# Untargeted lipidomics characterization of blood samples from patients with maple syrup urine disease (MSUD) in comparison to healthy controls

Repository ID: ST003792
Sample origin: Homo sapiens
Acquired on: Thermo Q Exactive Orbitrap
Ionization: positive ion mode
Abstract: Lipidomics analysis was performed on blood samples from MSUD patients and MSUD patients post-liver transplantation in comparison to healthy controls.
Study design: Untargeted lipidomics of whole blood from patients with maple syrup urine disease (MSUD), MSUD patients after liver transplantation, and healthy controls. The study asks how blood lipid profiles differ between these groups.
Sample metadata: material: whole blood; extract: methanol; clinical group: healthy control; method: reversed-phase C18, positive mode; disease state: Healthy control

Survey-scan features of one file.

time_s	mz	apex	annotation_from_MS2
12	331.0446	2.8e7
12	308.0909	1.7e7
12	337.0491	1.3e7
12	353.0252	1.0e7
12	613.1588	8.6e6
12	350.0152	5.1e6
12	349.0543	5.0e6
12	369.0008	3.4e6
12	635.1410	2.4e6
12	371.0364	2.3e6
12	137.0458	1.6e6
12	651.1120	1.5e6
12	371.9971	1.4e6
12	387.9706	4.9e5
13	204.1231	4.2e7	C9H18NO4+
13	162.1125	3.3e7	C7H16NO3+
13	160.1333	1.4e7
13	241.1547	1.4e7
13	144.1020	7.3e6
13	218.1388	5.5e6
13	375.0060	4.1e6
13	146.1176	3.9e6
13	247.1442	3.4e6
13	359.0311	2.9e6
13	390.9815	2.3e6
13	188.0707	1.9e6
13	368.0290	1.4e6
13	191.0404	1.4e6
13	396.9875	1.3e6
13	408.9923	8.3e5
13	166.0853	7.4e5
13	405.9848	7.2e5
13	182.0813	6.8e5
13	169.0584	6.7e5
13	406.9567	6.1e5
13	156.0769	5.9e5
13	381.0795	5.4e5
13	384.0029	4.9e5
13	267.1705	3.1e5
14	219.0267	3.2e6
14	170.0327	2.4e6
14	140.0682	1.9e6
14	207.0144	1.6e6
14	132.1020	1.6e6
14	268.8314	1.4e6
14	180.9040	1.2e6
14	270.8287	1.2e6
14	412.9617	1.1e6
14	154.0588	8.4e5
14	192.0146	5.7e5
14	164.9302	4.5e5
14	158.9220	3.8e5
14	142.9482	2.8e5
16	156.0422	6.0e6
16	285.1000	4.6e6
16	276.9017	3.3e6
16	182.0579	2.1e6
16	196.8778	2.1e6
16	200.0684	1.9e6
16	260.9280	1.8e6
16	278.8992	1.4e6
16	242.0789	9.9e5
16	279.1106	9.2e5
16	222.9882	8.8e5
16	374.8786	8.7e5
16	440.9078	8.5e5
16	152.0222	8.1e5
16	208.0137	8.1e5
16	241.0085	7.9e5
16	192.0398	6.8e5
16	358.9046	6.5e5
16	166.9508	6.0e5
16	241.9980	5.6e5
16	195.0877	5.5e5
16	296.0660	5.1e5
16	226.0241	4.9e5
16	207.9886	4.8e5
16	448.8115	4.7e5
16	256.9824	4.6e5
16	376.8758	4.1e5
16	450.8089	4.0e5
16	530.8146	3.8e5
16	193.9981	3.7e5
16	442.9052	3.6e5
16	532.8121	3.5e5
16	165.9668	3.5e5
16	283.0625	3.4e5
16	360.9019	3.4e5
16	198.8759	3.0e5
16	424.9338	2.9e5
17	292.8755	5.0e6
17	268.9983	3.2e6
17	186.9953	2.3e6
17	258.9357	1.6e6
17	448.9782	1.5e6
17	472.8556	1.5e6
17	554.8588	1.4e6
17	570.8325	1.3e6
17	456.8816	1.2e6
17	308.8495	1.1e6
17	242.9618	7.9e5
17	310.8470	7.5e5
17	538.8849	7.5e5
17	636.8613	7.5e5
17	458.8790	6.2e5
17	638.8608	5.8e5
17	530.9812	5.3e5
17	734.8379	5.3e5
17	654.8348	5.1e5
17	390.8525	5.0e5
17	351.0014	5.0e5
17	540.8827	4.9e5
17	296.8710	4.0e5
17	438.9155	3.9e5
17	522.9110	3.8e5
17	548.7862	3.2e5
17	718.8634	3.2e5
17	326.9047	3.1e5
17	392.8498	3.0e5
17	834.8142	3.0e5
17	227.1154	2.8e5
18	316.9200	2.5e7
18	136.9400	2.5e7
18	300.9460	2.1e7
18	398.9230	1.2e7
18	284.9721	1.1e7
18	332.8938	1.0e7
18	414.8968	8.4e6
18	496.8999	8.0e6
18	382.9491	8.0e6
18	480.9261	7.7e6
18	202.9692	6.6e6
18	176.8752	6.1e6
18	578.9029	5.4e6
18	594.8767	4.9e6
18	512.8740	4.7e6
18	464.9522	4.6e6
18	562.9290	3.8e6
18	160.9013	3.8e6
18	676.8794	2.8e6
18	366.9753	2.7e6
18	660.9055	2.4e6
18	610.8505	2.4e6
18	692.8531	2.0e6
18	546.9551	1.8e6
18	274.9094	1.7e6
18	340.8812	1.6e6
18	212.8517	1.6e6
18	758.8821	1.4e6
18	644.9318	1.4e6
18	324.9072	1.4e6
18	774.8558	1.3e6
18	430.8708	1.3e6
18	178.8733	1.3e6
18	528.8478	1.3e6
18	742.9083	1.1e6
18	438.8581	1.1e6
18	488.8295	9.2e5
18	356.8550	8.9e5
18	708.8266	8.9e5
18	422.8841	8.9e5
18	790.8293	8.7e5
18	144.9274	8.5e5
18	618.8377	7.8e5
18	856.8591	7.6e5
18	520.8613	7.5e5
18	652.8350	7.4e5
18	572.8303	7.1e5
18	872.8323	6.9e5
18	536.8351	6.7e5
18	490.8269	6.6e5
18	840.8851	6.6e5
18	602.8638	6.3e5
18	668.8087	6.3e5
18	586.8063	6.1e5
18	628.9579	5.9e5
18	634.8114	5.9e5
18	162.8994	5.8e5
18	716.8144	5.6e5
18	700.8406	5.4e5
18	454.8318	5.3e5
18	504.8872	5.1e5
18	726.9343	5.0e5
18	670.8083	4.9e5
18	290.8834	4.9e5
18	588.8046	4.6e5
18	750.8110	4.5e5
18	432.8687	4.5e5
18	406.9102	4.4e5
18	180.9662	4.2e5
18	824.9111	4.2e5
18	342.8788	4.1e5
18	954.8354	4.1e5
18	454.8894	4.0e5
18	308.9334	4.0e5
18	320.9157	4.0e5
18	858.8574	3.8e5
18	552.8086	3.7e5
18	806.8028	3.6e5
18	752.8108	3.5e5
